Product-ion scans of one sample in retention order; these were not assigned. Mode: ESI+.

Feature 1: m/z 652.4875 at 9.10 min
intense (30-100%): m/z 649.506, 650.008, 650.510, 652.481
moderate (10-30%): m/z 115.112, 173.153, 648.927, 649.437
faint (0-10%): m/z 159.132, 182.092, 231.194, 233.172, 268.259, 281.247, 289.242, 291.733, 296.239, 337.104, 370.797, 374.260, 498.923, 508.665, 627.481, 628.421, 629.947, 640.990, 641.493, 644.264, 648.530, 649.362, 649.661, 649.936, 650.131, 650.228, 650.434

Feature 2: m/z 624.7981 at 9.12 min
intense (30-100%): m/z 115.110, 117.089, 173.153, 231.194, 233.174, 269.717, 270.220, 298.739, 299.243
moderate (10-30%): m/z 101.094, 175.128, 215.149, 241.203, 270.720, 289.232, 299.745, 327.757, 347.275, 385.805, 386.303, 472.867, 617.468, 618.141, 620.972, 621.418, 622.522, 622.949, 624.792

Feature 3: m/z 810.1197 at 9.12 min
intense (30-100%): m/z 810.120
moderate (10-30%): m/z 173.153, 231.198
faint (0-10%): m/z 101.095, 108.085, 115.112, 116.112, 117.090, 175.137, 251.179, 255.050, 298.753, 311.210, 365.131, 393.271, 422.353, 434.115, 445.326, 482.383, 503.359, 504.374, 639.957, 640.449, 765.780, 801.582, 801.627, 802.765, 807.289, 807.351, 808.313

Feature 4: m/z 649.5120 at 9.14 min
intense (30-100%): m/z 337.101, 649.507
moderate (10-30%): m/z 115.111, 231.195, 641.999, 645.955, 646.464, 647.470, 647.945
faint (0-10%): m/z 117.091, 219.206, 233.220, 256.089, 306.263, 324.326, 338.098, 341.787, 475.343, 478.882, 485.343, 519.052, 610.449, 626.981, 640.981, 644.480, 646.957

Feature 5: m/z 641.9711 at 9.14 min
intense (30-100%): m/z 638.468, 638.969, 640.444
moderate (10-30%): m/z 639.470
faint (0-10%): m/z 115.109, 173.151, 231.195, 243.180, 272.189, 301.720, 388.269, 503.369, 561.392, 629.462, 629.956, 630.459, 637.963, 639.962

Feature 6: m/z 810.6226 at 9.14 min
intense (30-100%): m/z 115.108, 117.090, 173.153, 810.622
moderate (10-30%): m/z 115.073, 116.116, 160.142, 175.131, 176.132, 231.196, 234.177, 270.718, 305.237, 391.897, 806.045, 807.220, 807.841, 808.935
faint (0-10%): m/z 233.165, 251.178, 283.264, 323.292, 369.788, 427.804, 655.973, 791.240, 802.637, 807.533

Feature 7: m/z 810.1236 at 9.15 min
intense (30-100%): m/z 810.116
moderate (10-30%): m/z 173.151
faint (0-10%): m/z 115.111, 117.091, 159.137, 174.156, 175.130, 214.158, 231.192, 232.198, 233.174, 269.718, 289.243, 337.104, 353.796, 408.292, 451.843, 640.457, 644.530, 703.930, 735.553, 795.527, 801.100, 801.603, 803.084, 804.572, 807.886, 807.948, 808.281, 808.513

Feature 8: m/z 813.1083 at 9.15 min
intense (30-100%): m/z 809.613, 810.116, 810.618, 811.118
moderate (10-30%): m/z 117.091, 173.153, 231.195
faint (0-10%): m/z 101.089, 115.073, 115.110, 159.135, 162.123, 175.130, 177.125, 212.175, 232.190, 241.054, 289.236, 301.722, 313.282, 319.748, 371.232, 405.315, 429.276, 445.312, 485.330, 641.964, 734.513, 801.074, 803.613, 807.626, 808.349, 810.494, 811.236

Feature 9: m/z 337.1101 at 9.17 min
intense (30-100%): m/z 151.095, 181.947, 252.873, 319.284, 335.187

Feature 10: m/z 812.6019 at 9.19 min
intense (30-100%): m/z 809.617, 810.117, 810.619, 812.594
moderate (10-30%): m/z 117.090, 173.152
faint (0-10%): m/z 115.109, 174.156, 175.133, 231.193, 232.199, 233.174, 269.719, 291.216, 330.250, 389.257, 407.294, 429.281, 445.311, 485.337, 543.390, 737.505, 801.108, 801.595, 802.103, 804.571, 808.469, 809.897, 810.040, 810.289, 810.446, 810.782

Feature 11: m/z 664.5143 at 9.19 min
intense (30-100%): m/z 664.511
moderate (10-30%): m/z 115.110, 117.092, 173.154, 227.208, 231.195, 655.987, 656.506, 656.993
faint (0-10%): m/z 107.083, 175.136, 208.916, 328.262, 389.238, 430.282, 473.853, 490.886, 619.457, 626.981, 627.499, 638.082, 640.449, 657.497, 657.995, 661.393, 662.148, 662.820

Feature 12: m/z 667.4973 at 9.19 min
intense (30-100%): m/z 664.508, 665.016, 665.513
moderate (10-30%): m/z 115.107, 173.155, 655.986, 656.498, 664.817, 665.801
faint (0-10%): m/z 203.165, 205.100, 255.930, 269.723, 273.184, 291.219, 292.228, 327.754, 330.239, 359.259, 365.006, 369.803, 388.042, 445.283, 446.310, 496.386, 503.235, 525.340, 657.513, 658.474, 663.847, 665.156

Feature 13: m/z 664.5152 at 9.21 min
intense (30-100%): m/z 664.511
moderate (10-30%): m/z 655.998, 656.505, 656.993
faint (0-10%): m/z 115.110, 117.090, 173.153, 177.122, 231.197, 243.170, 269.718, 290.233, 328.272, 349.263, 369.257, 405.317, 415.818, 464.375, 568.934, 617.431, 656.805, 657.503, 658.477, 658.983, 661.471, 661.842, 661.970, 662.997

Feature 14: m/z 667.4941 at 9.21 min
intense (30-100%): m/z 664.510, 665.010, 665.513, 667.484
moderate (10-30%): m/z 115.109, 655.999, 656.501
faint (0-10%): m/z 117.092, 173.151, 175.134, 231.190, 233.172, 298.743, 301.213, 327.754, 357.277, 365.138, 386.316, 448.304, 657.001, 657.504, 658.483, 658.971, 659.471, 664.170, 665.145, 665.598, 665.664, 665.723

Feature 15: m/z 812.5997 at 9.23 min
intense (30-100%): m/z 809.613, 810.116, 810.616, 812.592
moderate (10-30%): m/z 115.111, 173.152
faint (0-10%): m/z 117.089, 145.124, 174.156, 175.128, 231.192, 233.176, 289.235, 299.240, 369.785, 405.322, 521.410, 675.453, 801.109, 801.608, 805.181, 810.491

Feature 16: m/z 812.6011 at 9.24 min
intense (30-100%): m/z 809.616, 810.117, 810.620, 812.595
moderate (10-30%): m/z 173.153
faint (0-10%): m/z 115.111, 117.090, 174.153, 175.133, 231.193, 232.196, 233.172, 234.172, 298.738, 327.765, 347.278, 371.234, 429.276, 801.103, 801.606, 803.577, 808.583, 809.945

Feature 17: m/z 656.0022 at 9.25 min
intense (30-100%): m/z 115.112, 173.153, 231.196, 269.716, 299.238, 655.998
moderate (10-30%): m/z 117.093, 174.152, 175.126, 182.092, 212.179, 233.176, 243.172, 289.232, 291.215, 298.741, 301.211, 301.235, 301.726, 327.760, 328.763, 329.780, 330.238, 349.251, 356.774, 359.260, 371.244, 405.327, 414.813, 415.325, 443.835, 452.846, 463.362, 485.325, 637.354, 652.455

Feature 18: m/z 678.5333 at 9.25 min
intense (30-100%): m/z 337.104, 365.133, 674.982, 678.524
moderate (10-30%): m/z 117.090, 173.154, 366.131, 675.479, 675.984, 676.562, 676.978
faint (0-10%): m/z 174.150, 175.130, 191.170, 193.078, 251.223, 338.104, 341.273, 359.760, 432.323, 487.321, 553.936, 612.391, 666.973, 670.040, 671.009, 676.247, 676.314, 676.429, 676.469, 676.665, 676.790

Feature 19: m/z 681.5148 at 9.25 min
intense (30-100%): m/z 365.134, 678.523, 679.025
moderate (10-30%): m/z 115.112, 337.099, 338.108, 366.139, 679.529
faint (0-10%): m/z 113.056, 117.090, 173.155, 174.145, 250.086, 312.312, 357.291, 400.314, 438.779, 517.749, 554.479, 603.401, 633.039, 656.010, 658.494, 669.990, 670.036, 670.518, 670.557, 676.197, 677.449, 677.949, 678.014, 678.440

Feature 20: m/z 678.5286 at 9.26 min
intense (30-100%): m/z 678.522
moderate (10-30%): m/z 337.104, 365.133, 674.976, 675.471
faint (0-10%): m/z 117.088, 163.148, 173.151, 232.107, 255.228, 312.772, 321.261, 334.236, 338.108, 544.844, 552.323, 608.451, 650.790, 670.521, 674.717, 675.548, 675.976, 676.107, 676.448, 676.539

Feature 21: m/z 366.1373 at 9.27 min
intense (30-100%): m/z 366.138
moderate (10-30%): m/z 107.043, 129.990, 232.062, 243.093
faint (0-10%): m/z 109.968, 230.227

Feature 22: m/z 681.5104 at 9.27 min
intense (30-100%): m/z 365.130, 678.525, 679.027, 679.531, 681.501
moderate (10-30%): m/z 337.106, 366.143, 656.493, 677.957
faint (0-10%): m/z 173.151, 231.199, 251.191, 273.183, 282.271, 342.781, 470.345, 495.279, 506.854, 541.892, 551.332, 638.719, 663.467, 670.519, 671.019, 671.571, 673.597, 675.507, 677.433, 677.586, 678.753, 678.944, 679.288, 679.448, 679.592

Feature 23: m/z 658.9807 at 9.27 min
intense (30-100%): m/z 173.152, 231.194, 233.172, 655.998, 656.496, 657.002, 658.978
moderate (10-30%): m/z 115.111, 117.091, 175.133, 269.723, 291.213, 298.741, 299.237, 301.216, 327.756, 328.267, 385.802, 463.373
faint (0-10%): m/z 101.095, 157.121, 174.155, 214.152, 232.197, 289.234, 299.729, 300.230, 311.280, 330.234, 330.739, 357.784, 381.285, 446.845

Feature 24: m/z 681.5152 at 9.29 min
intense (30-100%): m/z 365.133, 678.521, 679.023, 679.528
moderate (10-30%): m/z 173.152, 337.104, 677.942, 678.463, 681.506
faint (0-10%): m/z 115.111, 117.090, 174.158, 175.133, 176.129, 252.266, 256.248, 267.177, 270.704, 299.236, 301.711, 341.783, 366.139, 458.311, 515.908, 593.197, 615.789, 658.480, 658.948, 665.458, 670.002, 670.503, 675.520, 677.445, 678.365, 678.645, 678.955

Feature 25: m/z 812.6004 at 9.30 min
intense (30-100%): m/z 809.616, 810.117, 810.620, 812.594
moderate (10-30%): m/z 173.152
faint (0-10%): m/z 115.110, 117.089, 174.156, 175.131, 231.194, 233.176, 327.762, 371.236, 801.091, 801.603

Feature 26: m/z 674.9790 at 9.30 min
intense (30-100%): m/z 365.128, 671.472, 674.973
moderate (10-30%): m/z 115.110, 117.091, 173.155, 175.130, 226.948, 309.292, 311.203, 338.744, 362.916, 366.130, 666.456, 670.002, 670.965, 671.950, 672.484
faint (0-10%): m/z 107.966, 133.086, 141.117, 159.137, 271.127, 444.285, 590.490, 611.648, 627.459

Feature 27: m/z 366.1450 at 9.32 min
intense (30-100%): m/z 141.112, 243.100, 244.103

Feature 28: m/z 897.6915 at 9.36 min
intense (30-100%): m/z 115.109, 897.680
moderate (10-30%): m/z 117.089, 173.152, 175.132, 808.005, 891.762, 894.594, 895.681
faint (0-10%): m/z 115.075, 116.118, 129.073, 157.120, 243.937, 269.724, 284.812, 299.729, 309.270, 425.799, 487.316, 560.478, 727.649, 733.501, 808.972, 810.635, 815.559, 856.536, 865.906, 879.355, 888.136, 894.031, 894.246, 894.531, 895.393

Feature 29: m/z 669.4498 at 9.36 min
intense (30-100%): m/z 666.988, 667.489
faint (0-10%): m/z 115.111, 159.138, 173.152, 174.154, 175.132, 214.154, 231.195, 243.173, 289.231, 369.258, 371.241, 429.281, 658.470, 658.985, 659.473, 665.510, 666.014, 666.509, 667.798

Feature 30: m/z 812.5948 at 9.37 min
intense (30-100%): m/z 809.616, 810.117, 810.617, 812.595
moderate (10-30%): m/z 117.091, 173.151
faint (0-10%): m/z 115.073, 115.110, 116.113, 157.119, 174.158, 175.132, 231.194, 233.174, 234.173, 270.229, 289.234, 298.736, 313.196, 365.137, 369.262, 387.266, 407.295, 801.090, 801.583, 803.886, 808.606, 810.517, 810.771

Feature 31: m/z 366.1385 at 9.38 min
intense (30-100%): m/z 366.135
moderate (10-30%): m/z 151.101, 210.133
faint (0-10%): m/z 143.103, 243.096, 250.879, 347.274, 364.224

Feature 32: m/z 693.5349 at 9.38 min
intense (30-100%): m/z 693.534
moderate (10-30%): m/z 115.109, 360.862, 379.920, 681.495, 690.540, 691.458
faint (0-10%): m/z 107.967, 117.090, 159.133, 173.152, 175.127, 238.245, 239.237, 249.138, 287.844, 289.235, 369.257, 371.233, 398.967, 416.222, 438.230, 473.105, 488.480, 593.945, 610.307, 668.129, 672.613, 676.149, 677.680, 685.014, 685.519, 686.065, 690.467, 691.256, 691.494

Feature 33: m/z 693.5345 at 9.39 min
intense (30-100%): m/z 693.530
moderate (10-30%): m/z 173.154, 175.129, 233.176, 326.305, 363.276, 691.033
faint (0-10%): m/z 107.969, 117.091, 129.987, 165.127, 183.212, 231.196, 269.708, 269.858, 282.285, 289.228, 371.239, 387.283, 395.215, 452.842, 454.773, 588.786, 594.991, 668.473, 686.028, 691.266, 691.956

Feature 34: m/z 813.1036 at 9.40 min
intense (30-100%): m/z 809.615, 810.115, 810.619, 813.095
moderate (10-30%): m/z 115.112, 173.153, 231.193, 811.119
faint (0-10%): m/z 117.091, 157.117, 174.156, 233.173, 269.723, 291.214, 311.222, 369.257, 387.269, 487.317, 737.500, 801.095, 801.589, 809.030, 809.077, 810.341, 811.029, 811.259

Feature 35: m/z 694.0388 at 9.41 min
intense (30-100%): m/z 694.032
moderate (10-30%): m/z 115.111, 685.017, 685.517
faint (0-10%): m/z 99.082, 117.089, 171.107, 173.150, 174.165, 231.192, 233.173, 298.752, 299.736, 360.852, 365.131, 371.236, 429.287, 543.386, 636.611, 686.026, 687.991, 691.523, 692.526

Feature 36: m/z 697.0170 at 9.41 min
intense (30-100%): m/z 693.527, 694.032, 694.533, 697.009
moderate (10-30%): m/z 117.089, 173.154, 356.793, 685.018, 695.035
faint (0-10%): m/z 101.089, 115.109, 175.129, 214.159, 231.198, 233.179, 270.215, 272.195, 283.281, 313.191, 328.263, 338.107, 656.508, 685.523, 686.023, 688.019, 693.619

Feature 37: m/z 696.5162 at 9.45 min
intense (30-100%): m/z 693.531, 694.032, 696.511
moderate (10-30%): m/z 694.533
faint (0-10%): m/z 115.111, 117.090, 173.151, 231.194, 233.173, 241.195, 298.738, 685.017, 685.525, 686.022, 686.524, 687.494, 688.008

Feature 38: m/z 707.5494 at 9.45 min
intense (30-100%): m/z 365.133, 704.514, 707.544
moderate (10-30%): m/z 117.090, 366.134, 664.456, 699.021, 703.988, 704.995
faint (0-10%): m/z 173.158, 175.128, 199.130, 227.200, 231.214, 269.238, 273.072, 283.263, 302.783, 311.282, 313.314, 315.214, 425.800, 536.804, 644.006, 663.445, 667.532, 669.460, 686.024, 687.440, 699.492, 704.847, 705.504

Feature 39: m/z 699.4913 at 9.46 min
intense (30-100%): m/z 696.008, 696.509, 697.012, 699.487
moderate (10-30%): m/z 115.111, 173.154, 697.511
faint (0-10%): m/z 174.154, 231.193, 233.174, 243.172, 301.212, 347.277, 370.262, 445.326, 503.372, 529.797, 687.496, 687.994, 695.459, 695.535, 696.839, 696.932, 697.446, 697.852

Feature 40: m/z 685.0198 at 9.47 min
intense (30-100%): m/z 173.152, 685.021
moderate (10-30%): m/z 115.109, 175.133, 231.194, 232.198, 233.172, 269.716, 289.235, 291.216, 301.222, 327.762, 328.259, 330.241, 356.779, 681.850, 682.180, 682.838, 683.502
faint (0-10%): m/z 117.087, 241.198, 250.201, 251.185, 272.194, 272.702, 301.721, 309.240, 328.744, 348.291, 349.257, 371.243, 545.357, 678.165, 681.507, 681.566, 683.177

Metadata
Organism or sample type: Homo sapiens
Instrument: maXis
Sample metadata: material: skin swab
Title: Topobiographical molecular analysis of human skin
